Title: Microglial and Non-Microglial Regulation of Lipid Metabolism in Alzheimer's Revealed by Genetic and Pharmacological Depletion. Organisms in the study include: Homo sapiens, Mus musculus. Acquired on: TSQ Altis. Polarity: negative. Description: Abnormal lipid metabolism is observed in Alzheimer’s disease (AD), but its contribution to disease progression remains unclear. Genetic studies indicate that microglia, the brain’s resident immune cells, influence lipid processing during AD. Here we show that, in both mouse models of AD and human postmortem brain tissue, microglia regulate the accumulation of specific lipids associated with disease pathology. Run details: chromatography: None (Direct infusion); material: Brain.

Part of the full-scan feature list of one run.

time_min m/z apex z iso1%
0.48 691.2 1.0e5 - -
0.48 988.7 9.9e4 - -
0.48 829.5 9.8e4 - -
0.48 912.5 9.7e4 - -
0.48 907.4 9.4e4 - -
0.48 950.2 9.0e4 - -
0.48 685.6 8.6e4 - -
0.48 809.0 8.5e4 - -
0.49 793.7 1.4e5 - -
0.49 699.9 1.1e5 - -
0.49 706.0 1.1e5 - -
0.49 759.3 1.1e5 - -
0.49 695.7 1.0e5 - -
0.49 881.5 1.0e5 - -
0.49 670.9 9.4e4 - -
0.49 664.6 8.6e4 - -
0.49 968.2 8.5e4 - -
0.49 963.4 6.4e4 - -
0.51 986.3 1.5e5 - -
0.51 872.7 1.1e5 - -
0.51 607.7 9.9e4 - -
0.51 992.5 8.8e4 - -
0.51 937.1 8.3e4 - -
0.51 633.1 7.6e4 - -
0.52 840.7 1.7e5 - -
0.52 885.8 1.6e5 - -
0.52 730.2 1.2e5 - -
0.52 754.2 1.1e5 - -
0.52 705.7 1.1e5 - -
0.52 642.7 1.0e5 - -
0.52 637.7 8.0e4 - -
0.52 783.9 7.4e4 - -
0.52 622.5 7.0e4 - -
0.53 898.7 1.2e5 - -
0.53 757.9 1.1e5 - -
0.53 890.4 1.1e5 - -
0.53 690.3 9.2e4 - -
0.53 847.2 9.1e4 - -
0.53 944.8 8.8e4 - -
0.53 951.9 8.7e4 - -
0.53 909.7 8.6e4 - -
0.53 923.1 8.4e4 - -
0.53 895.4 8.2e4 - -
0.53 656.4 7.5e4 - -
0.55 727.5 1.4e5 - -
0.55 750.1 1.1e5 - -
0.55 735.7 1.1e5 - -
0.55 875.3 9.8e4 - -
0.55 936.5 9.7e4 - -
0.55 908.8 9.2e4 - -
0.55 939.8 8.9e4 - -
0.55 859.9 8.9e4 - -
0.55 993.4 8.5e4 - -
0.56 848.6 1.6e5 - -
0.56 601.8 1.2e5 - -
0.56 884.1 1.1e5 - -
0.56 831.7 1.0e5 - -
0.56 757.2 9.8e4 - -
0.56 961.9 9.4e4 - -
0.56 624.3 9.1e4 - -
0.56 957.8 9.0e4 - -
0.56 683.1 8.6e4 - -
0.56 982.1 7.8e4 - -
0.56 662.8 7.6e4 - -
0.56 628.4 6.9e4 - -
0.57 869.2 1.3e5 - -
0.57 865.9 1.2e5 - -
0.57 830.4 1.2e5 - -
0.57 785.6 1.1e5 - -
0.57 878.9 1.1e5 - -
0.57 724.2 1.1e5 - -
0.57 764.0 1.1e5 - -
0.57 893.8 1.0e5 - -
0.57 907.8 9.6e4 - -
0.57 874.2 8.4e4 - -
0.57 606.5 7.1e4 - -
0.59 833.7 1.4e5 - -
0.59 776.2 1.3e5 - -
0.59 733.8 1.3e5 - -
0.59 819.5 1.3e5 - -
0.59 799.7 1.2e5 - -
0.59 755.9 1.1e5 - -
0.59 942.6 1.1e5 - -
0.59 701.4 1.1e5 - -
0.59 896.4 1.0e5 - -
0.59 919.6 9.7e4 - -
0.59 647.1 9.7e4 - -
0.59 846.2 9.5e4 - -
0.59 670.3 9.2e4 - -
0.59 935.8 8.9e4 - -
0.59 696.3 8.8e4 - -
0.59 852.0 8.2e4 - -
0.59 639.1 6.9e4 - -
0.60 825.7 1.3e5 - -
0.60 917.9 1.1e5 - -
0.60 617.0 1.0e5 - -
0.60 916.7 9.9e4 - -
0.60 672.4 9.7e4 - -
0.60 925.2 9.4e4 - -
0.60 642.2 4.4e4 - -
